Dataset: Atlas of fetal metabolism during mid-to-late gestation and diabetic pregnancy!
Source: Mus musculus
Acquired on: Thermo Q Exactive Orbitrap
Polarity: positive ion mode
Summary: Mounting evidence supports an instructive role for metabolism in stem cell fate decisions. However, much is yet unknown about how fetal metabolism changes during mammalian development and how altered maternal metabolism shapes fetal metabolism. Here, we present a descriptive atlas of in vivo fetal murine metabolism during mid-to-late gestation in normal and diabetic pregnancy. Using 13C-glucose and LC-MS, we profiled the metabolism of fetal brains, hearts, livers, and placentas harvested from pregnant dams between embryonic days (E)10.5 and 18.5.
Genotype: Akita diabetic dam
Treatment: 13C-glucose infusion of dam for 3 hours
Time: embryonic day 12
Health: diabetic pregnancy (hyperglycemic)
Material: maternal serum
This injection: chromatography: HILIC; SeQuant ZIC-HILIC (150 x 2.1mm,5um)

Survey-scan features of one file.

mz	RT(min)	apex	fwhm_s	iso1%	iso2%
514.116	7.74	3.9e5	18	35	-
219.097	7.74	2.8e5	21	-	-
477.112	7.74	2.1e5	15	-	-
463.096	7.74	1.1e5	15	-	-
250.104	7.74	1.0e5	15	-	-
220.100	7.74	8.3e4	15	-	-
320.144	7.74	7.5e4	12	-	-
189.086	7.79	3.5e5	24	-	-
547.117	7.79	2.9e5	15	20	-
73.452	7.79	2.5e5	15	-	-
292.113	7.79	2.4e5	15	-	-
421.074	7.79	9.6e4	12	-	-
265.023	7.79	9.4e4	15	-	-
199.180	7.79	8.9e4	150	-	-
222.107	7.79	7.8e4	15	-	-
159.112	7.79	4.9e4	12	-	-
293.162	7.84	3.1e5	18	-	-
256.057	7.84	1.9e5	15	-	-
227.113	7.84	1.9e5	24	-	-
172.060	7.84	8.8e4	12	-	-
149.117	7.84	7.0e4	111	-	-
128.000	7.84	4.1e4	18	-	-
293.064	7.89	3.5e5	15	-	-
991.116	7.89	3.1e5	18	29	-
287.054	7.89	2.4e5	21	-	-
331.545	7.89	2.3e5	21	-	-
330.961	7.89	2.3e5	18	-	-
293.134	7.89	2.3e5	18	-	-
618.110	7.89	2.2e5	21	59	29
328.081	7.89	2.2e5	18	-	-
271.569	7.89	1.8e5	24	-	-
464.081	7.89	1.8e5	15	-	-
498.560	7.89	1.3e5	12	-	-
88.039	7.89	1.0e5	15	-	-
420.317	7.89	9.4e4	114	-	-
346.019	7.89	6.4e4	12	-	-
515.035	7.89	6.2e4	12	-	-
369.000	7.89	5.7e4	18	-	-
77.800	7.89	5.6e4	15	-	-
207.158	7.89	5.1e4	21	-	-
105.074	7.89	4.3e4	88	-	-
376.063	7.94	3.5e5	18	-	-
818.109	7.94	2.9e5	18	90	-
175.031	7.94	2.8e5	18	-	-
82.760	7.94	2.8e5	18	-	-
898.915	7.94	2.6e5	18	80	-
291.084	7.94	2.5e5	27	31	-
339.034	7.94	2.5e5	21	-	-
393.044	7.94	2.2e5	15	-	-
247.092	7.94	2.1e5	24	-	-
406.075	7.94	1.8e5	21	-	-
166.025	7.94	1.7e5	15	-	-
139.017	7.94	1.2e5	24	-	-
391.101	7.94	1.0e5	12	-	-
353.047	7.94	8.9e4	15	-	-
97.991	7.94	8.4e4	15	-	-
212.176	7.94	8.3e4	55	-	-
983.127	7.94	6.8e4	21	-	-
234.133	7.94	4.6e4	117	-	-
314.921	7.99	2.2e5	31	-	-
810.122	7.99	2.2e5	12	54	-
76.040	7.99	1.4e5	31	-	-
331.082	7.99	1.1e5	18	-	-
276.195	7.99	1.1e5	123	-	-
146.043	7.99	1.0e5	24	-	-
507.050	7.99	9.6e4	18	-	-
175.071	7.99	9.2e4	24	-	-
400.243	7.99	9.0e4	138	-	-
71.789	7.99	7.5e4	15	-	-
114.055	7.99	6.6e4	28	-	-
73.524	7.99	5.6e4	21	-	-
383.216	7.99	4.7e4	56	-	-
172.152	7.99	4.1e4	102	-	-
100.076	7.99	4.1e4	105	-	-
315.086	8.04	3.3e5	25	-	-
323.055	8.04	3.1e5	15	32	-
645.604	8.04	2.8e5	15	40	-
420.108	8.04	2.5e5	18	-	-
315.001	8.04	2.4e5	24	-	-
649.097	8.04	1.5e5	18	-	-
175.107	8.04	1.3e5	25	-	-
506.139	8.04	1.2e5	15	-	-
132.102	8.04	1.1e5	88	-	-
88.039	8.04	9.6e4	25	-	-
607.156	8.09	1.8e5	22	28	-
637.113	8.09	1.4e5	19	100	-
78.766	8.09	1.4e5	22	-	-
222.079	8.09	1.1e5	22	-	-
813.116	8.09	1.0e5	12	-	-
332.092	8.09	9.7e4	22	-	-
802.132	8.09	5.8e4	15	-	-
337.048	8.15	3.3e5	25	19	-
168.043	8.15	2.0e5	25	-	-
943.184	8.15	2.0e5	19	90	72
371.074	8.15	1.5e5	31	-	-
629.626	8.15	6.9e4	16	-	-
116.107	8.15	3.4e4	34	-	-
490.161	8.20	1.3e5	16	47	-
113.071	8.20	1.3e5	19	-	-
256.164	8.20	9.6e4	117	-	-
144.065	8.20	9.3e4	19	-	-
363.034	8.20	8.5e4	19	-	-
164.091	8.20	7.4e4	22	-	-
504.184	8.20	6.7e4	43	-	-
651.107	8.20	5.9e4	16	-	-
176.055	8.25	3.2e5	22	-	-
334.081	8.25	2.5e5	26	14	-
177.100	8.25	2.1e5	19	-	-
179.113	8.25	2.0e5	16	-	-
176.040	8.25	1.5e5	16	-	-
176.094	8.25	1.1e5	13	-	-
176.109	8.25	8.3e4	16	-	-
158.044	8.25	5.9e4	16	-	-
433.330	8.25	5.6e4	90	-	-
366.169	8.25	4.3e4	19	-	-
317.083	8.31	1.3e5	45	-	-
351.108	8.31	9.9e4	25	-	-
212.084	8.31	9.5e4	49	-	-
669.069	8.31	8.0e4	16	59	75
387.189	8.31	5.8e4	13	-	-
286.102	8.31	5.2e4	13	-	-
255.046	8.31	4.9e4	19	-	-
668.071	8.31	4.7e4	19	-	-
673.064	8.31	3.6e4	13	-	-
300.076	8.31	3.1e4	16	-	-
526.152	8.31	3.1e4	32	-	-
135.066	8.31	2.4e4	22	-	-
133.060	8.31	2.1e4	16	-	-
356.009	8.36	1.9e5	16	-	-
212.061	8.36	1.1e5	64	-	-
212.105	8.36	9.1e4	39	-	-
240.142	8.36	4.5e4	58	-	-
315.093	8.36	4.3e4	29	-	-
549.151	8.36	3.7e4	19	-	-
212.136	8.36	3.4e4	26	-	-
106.086	8.36	3.2e4	39	-	-
163.060	8.36	2.9e4	13	-	-
245.112	8.36	2.9e4	13	-	-
212.111	8.36	2.6e4	32	-	-
134.081	8.36	2.4e4	16	-	-
235.128	8.41	1.8e5	19	-	-
360.149	8.41	1.1e5	29	29	-
212.012	8.41	1.0e5	35	-	-
212.126	8.41	9.8e4	26	-	-
145.049	8.41	9.5e4	19	-	-
279.128	8.41	8.3e4	16	-	-
241.154	8.41	6.2e4	117	-	-
664.074	8.41	5.8e4	19	-	-
190.047	8.41	5.5e4	16	-	-
88.112	8.41	5.5e4	22	-	-
189.086	8.41	4.7e4	19	-	-
257.061	8.41	3.9e4	19	-	-
247.128	8.41	3.7e4	13	-	-
226.037	8.41	3.3e4	16	-	-
308.116	8.41	2.4e4	16	-	-
137.132	8.41	1.5e4	26	-	-
236.089	8.46	1.5e5	19	-	-
195.042	8.46	1.5e5	19	-	-
446.178	8.46	1.1e5	19	-	-
205.081	8.46	8.1e4	19	-	-
371.995	8.46	6.5e4	19	-	-
663.075	8.46	4.0e4	16	-	-
172.071	8.46	3.1e4	13	-	-
257.074	8.52	2.0e5	19	-	-
235.189	8.52	1.2e5	16	-	-
235.115	8.52	8.7e4	16	-	-
235.102	8.52	8.6e4	19	-	-
370.998	8.52	7.0e4	19	-	-
305.144	8.52	7.0e4	16	-	-
146.027	8.52	5.9e4	23	-	-
168.029	8.52	5.7e4	16	-	-
212.115	8.52	4.0e4	32	-	-
313.068	8.52	3.8e4	16	-	-
428.035	8.52	3.4e4	16	-	-
343.122	8.52	2.4e4	16	-	-
679.051	8.52	2.3e4	13	-	-
372.993	8.52	2.2e4	13	-	-
155.106	8.52	2.1e4	36	-	-
248.169	8.52	1.9e4	29	-	-
212.043	8.57	2.6e5	16	-	-
326.125	8.57	5.2e4	19	-	-
365.104	8.57	5.1e4	23	-	-
555.089	8.57	5.1e4	16	-	-
231.097	8.57	3.6e4	16	-	-
125.071	8.57	3.4e4	81	-	-
257.152	8.57	3.3e4	26	-	-
260.052	8.57	3.1e4	13	-	-
206.066	8.57	2.6e4	78	-	-
523.070	8.57	2.3e4	19	-	-
263.012	8.63	2.7e5	16	-	-
126.102	8.63	9.8e4	26	-	-
212.177	8.63	7.9e4	32	-	-
429.978	8.63	6.7e4	45	-	-
122.081	8.63	6.5e4	52	-	-
191.066	8.63	5.7e4	16	-	-
175.082	8.63	5.5e4	16	-	-
315.228	8.63	5.1e4	23	-	-
157.080	8.63	5.1e4	42	-	-
315.059	8.63	4.1e4	17	-	-
255.008	8.63	2.7e4	13	-	-
